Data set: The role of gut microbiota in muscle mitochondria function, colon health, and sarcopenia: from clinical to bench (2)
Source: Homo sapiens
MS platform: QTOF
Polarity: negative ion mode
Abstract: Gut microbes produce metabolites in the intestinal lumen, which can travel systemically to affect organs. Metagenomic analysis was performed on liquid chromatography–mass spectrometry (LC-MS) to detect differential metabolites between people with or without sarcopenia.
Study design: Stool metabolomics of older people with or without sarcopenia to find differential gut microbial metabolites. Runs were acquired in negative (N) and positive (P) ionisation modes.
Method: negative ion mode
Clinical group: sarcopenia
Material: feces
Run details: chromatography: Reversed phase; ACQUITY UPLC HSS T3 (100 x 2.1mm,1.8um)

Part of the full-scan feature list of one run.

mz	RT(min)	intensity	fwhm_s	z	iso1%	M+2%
406.160	1.86	5.3e2	2	-	-	-
389.992	1.86	4.4e2	3	-	-	-
401.923	1.87	1.4e3	3	-	-	-
301.104	1.87	1.3e3	3	-	-	-
410.153	1.87	4.9e2	6	-	-	-
241.919	1.87	4.8e2	3	-	-	-
201.835	1.87	3.3e2	4	-	-	-
117.056	1.88	1.5e3	4	-	-	-
403.920	1.88	1.3e3	4	-	-	-
231.135	1.88	9.5e2	4	-	-	-
173.082	1.88	6.3e2	4	-	-	-
405.918	1.88	4.7e2	3	-	-	-
316.151	1.88	4.5e2	4	-	-	-
152.036	1.88	3.7e2	3	-	-	-
169.062	1.88	3.2e2	2	-	-	-
185.875	1.89	3.1e2	4	-	-	-
180.831	1.89	3.0e2	4	-	-	-
201.124	1.90	1.2e3	3	-	-	-
184.884	1.91	5.7e2	44	-	-	-
124.041	1.91	4.4e2	7	-	-	-
539.139	1.91	4.0e2	2	-	-	-
240.051	1.92	7.8e2	6	-	-	-
156.103	1.92	4.0e2	2	-	-	-
223.846	1.93	7.2e2	76	-	-	-
595.140	1.93	5.7e2	2	-	-	-
198.906	1.93	2.8e2	5	-	-	-
283.039	1.94	6.4e2	6	-	-	-
396.127	1.94	5.3e2	2	-	-	-
288.156	1.94	4.9e2	4	-	-	-
173.045	1.95	5.3e2	5	-	-	-
216.908	1.95	2.2e2	3	-	-	-
189.957	1.95	1.5e3	88	-	-	-
291.988	1.95	6.1e2	66	-	-	-
245.895	1.95	4.5e2	9	-	-	-
249.978	1.97	1.8e3	105	-	-	-
130.943	1.97	5.0e2	95	-	-	-
115.040	1.97	4.9e2	10	-	-	-
563.150	1.98	6.0e2	2	-	-	-
245.114	1.98	4.9e2	3	-	-	-
167.909	1.99	4.3e2	8	-	-	-
203.886	2.00	6.1e2	33	-	-	-
121.923	2.00	3.1e2	9	-	-	-
277.119	2.00	4.7e2	3	-	-	-
229.155	2.01	1.1e3	3	-	-	-
530.128	2.01	7.7e2	2	-	-	-
151.040	2.01	5.0e2	5	-	-	-
188.035	2.01	3.2e2	4	-	-	-
193.816	2.01	3.1e2	11	-	-	-
570.133	2.02	9.7e2	4	-	-	-
270.098	2.02	4.3e2	2	-	-	-
478.172	2.02	4.2e2	3	-	-	-
144.103	2.02	3.0e2	2	-	-	-
514.892	2.02	3.0e2	4	-	-	-
87.046	2.03	1.3e3	4	-	-	-
144.045	2.03	7.5e2	6	-	-	-
158.082	2.03	7.1e2	3	-	-	-
330.167	2.03	6.5e2	3	-	-	-
238.107	2.03	5.4e2	2	-	-	-
157.863	2.03	3.5e2	14	-	-	-
188.093	2.03	2.8e2	3	-	-	-
97.961	2.03	2.7e2	4	-	-	-
149.917	2.04	2.3e2	6	-	-	-
259.130	2.05	1.8e3	4	-	-	-
328.150	2.05	7.0e2	4	-	-	-
166.866	2.05	3.5e2	6	-	-	-
316.150	2.05	2.7e2	2	-	-	-
222.830	2.05	7.4e2	93	-	-	-
282.109	2.06	3.0e2	3	-	-	-
346.161	2.07	6.4e2	4	-	-	-
161.081	2.08	5.0e2	6	-	-	-
192.066	2.08	3.6e2	4	-	-	-
186.884	2.08	3.0e2	4	-	-	-
167.882	2.09	2.6e2	5	-	-	-
395.133	2.10	3.7e2	2	-	-	-
59.015	2.10	3.3e2	27	-	-	-
180.830	2.10	3.1e2	6	-	-	-
194.928	2.11	1.0e3	74	-	-	-
176.837	2.11	1.0e3	127	-	-	-
245.114	2.11	5.4e2	2	-	-	-
328.086	2.11	4.3e2	2	-	-	-
315.167	2.12	4.8e2	3	-	-	-
251.103	2.12	3.4e2	3	-	-	-
227.904	2.15	4.6e2	29	-	-	-
203.056	2.15	4.2e2	4	-	-	-
316.151	2.15	7.6e2	4	-	-	-
983.987	2.15	2.8e2	5	-	-	-
373.172	2.16	6.4e2	4	-	-	-
224.827	2.16	6.2e2	155	-	-	-
245.895	2.16	3.8e2	19	-	-	-
122.894	2.17	1.4e3	101	-	-	-
117.056	2.17	6.4e2	4	-	-	-
115.040	2.17	3.9e2	5	-	-	-
121.922	2.17	2.6e2	7	-	-	-
124.891	2.18	4.7e2	59	-	-	-
236.056	2.18	3.6e2	4	-	-	-
216.088	2.19	5.5e2	5	-	-	-
269.114	2.19	4.6e2	2	-	-	-
221.093	2.19	4.0e2	3	-	-	-
393.893	2.19	3.2e2	15	-	-	-
97.961	2.19	2.7e2	3	-	-	-
186.883	2.19	2.6e2	5	-	-	-
346.161	2.20	4.8e2	6	-	-	-
189.077	2.20	4.5e2	3	-	-	-
393.118	2.20	4.1e2	4	-	-	-
167.909	2.20	3.5e2	5	-	-	-
302.172	2.21	6.2e2	3	-	-	-
257.066	2.24	3.1e2	2	-	-	-
143.071	2.24	2.5e2	2	-	-	-
142.033	2.25	7.6e2	4	-	-	-
186.023	2.25	5.5e2	4	-	-	-
233.102	2.25	4.2e2	2	-	-	-
187.060	2.25	3.7e2	3	-	-	-
210.900	2.25	5.1e2	31	-	-	-
235.109	2.25	4.7e2	2	-	-	-
193.816	2.25	3.3e2	16	-	-	-
146.938	2.25	3.3e2	5	-	-	-
160.041	2.26	9.2e2	3	-	-	-
374.155	2.26	4.1e2	3	-	-	-
180.831	2.26	3.0e2	7	-	-	-
201.025	2.27	2.7e2	4	-	-	-
227.140	2.28	7.8e2	12	-	-	-
158.082	2.30	5.0e2	3	-	-	-
241.108	2.30	4.7e2	2	-	-	-
203.833	2.30	3.2e2	11	-	-	-
545.127	2.30	1.7e3	3	1	24	-
185.874	2.30	3.1e2	7	-	-	-
254.067	2.31	1.5e3	3	-	-	-
99.009	2.31	3.5e2	2	-	-	-
184.062	2.32	1.7e3	3	-	-	-
214.880	2.32	3.8e2	33	-	-	-
195.053	2.33	9.0e2	2	-	-	-
316.152	2.33	7.6e2	3	-	-	-
406.135	2.33	7.1e2	3	-	-	-
124.041	2.33	4.7e2	5	-	-	-
186.856	2.33	2.6e2	2	-	-	-
121.923	2.34	3.3e2	7	-	-	-
253.120	2.34	1.3e3	3	-	-	-
393.154	2.34	4.4e2	3	-	-	-
216.124	2.35	1.0e3	2	-	-	-
206.046	2.35	6.4e2	3	-	-	-
293.114	2.36	7.3e2	3	-	-	-
146.025	2.36	5.0e2	2	-	-	-
388.171	2.37	6.6e2	3	-	-	-
144.045	2.37	3.8e2	2	-	-	-
207.108	2.37	3.5e2	3	-	-	-
116.050	2.39	7.5e2	3	-	-	-
149.028	2.39	4.4e2	3	-	-	-
167.909	2.39	2.7e2	9	-	-	-
241.920	2.39	3.8e2	2	-	-	-
243.917	2.39	3.4e2	4	-	-	-
115.041	2.39	2.8e2	3	-	-	-
131.071	2.40	1.1e3	33	-	-	-
229.155	2.40	1.0e3	4	-	-	-
269.914	2.40	6.7e2	12	-	-	-
137.025	2.40	5.8e2	13	-	-	-
330.167	2.40	5.5e2	3	-	-	-
101.061	2.41	1.0e3	3	-	-	-
83.051	2.41	5.9e2	3	-	-	-
203.832	2.41	3.1e2	17	-	-	-
255.936	2.43	3.9e2	30	-	-	-
955.966	2.43	2.4e2	4	-	-	-
200.030	2.44	1.4e3	3	-	-	-
189.077	2.44	7.5e2	3	-	-	-
158.082	2.44	3.1e2	4	-	-	-
187.061	2.45	4.0e2	2	-	-	-
124.891	2.46	3.8e2	10	-	-	-
243.044	2.47	6.4e2	3	-	-	-
406.110	2.47	4.1e2	2	-	-	-
343.116	2.48	1.3e3	3	-	-	-
450.144	2.48	1.0e3	3	-	-	-
99.046	2.48	6.5e2	3	-	-	-
247.108	2.48	6.2e2	3	-	-	-
379.092	2.48	5.3e2	2	-	-	-
300.110	2.48	5.2e2	2	-	-	-
513.138	2.48	3.5e2	2	-	-	-
119.948	2.48	3.2e2	8	-	-	-
121.923	2.48	2.8e2	3	-	-	-
363.953	2.49	6.9e2	3	-	-	-
275.069	2.49	5.3e2	2	-	-	-
399.933	2.49	4.6e2	2	-	-	-
367.013	2.49	4.3e2	14	-	-	-
401.929	2.49	4.3e2	2	-	-	-
365.953	2.49	3.9e2	2	-	-	-
181.051	2.49	3.4e2	4	-	-	-
393.893	2.49	3.3e2	17	-	-	-
166.866	2.49	2.7e2	6	-	-	-
237.077	2.49	7.8e2	3	-	-	-
955.968	2.52	2.8e2	8	-	-	-
97.961	2.53	3.1e2	6	-	-	-
514.891	2.54	2.9e2	9	-	-	-
230.996	2.54	8.9e2	6	-	-	-
186.857	2.54	2.7e2	3	-	-	-
291.899	2.55	1.1e3	3	-	-	-
325.861	2.55	8.3e2	3	-	-	-
122.036	2.55	5.8e2	2	-	-	-
343.082	2.55	5.5e2	3	-	-	-
186.883	2.55	2.9e2	11	-	-	-
327.858	2.56	8.5e2	4	-	-	-
165.020	2.56	8.4e2	4	-	-	-
293.896	2.56	7.5e2	4	-	-	-
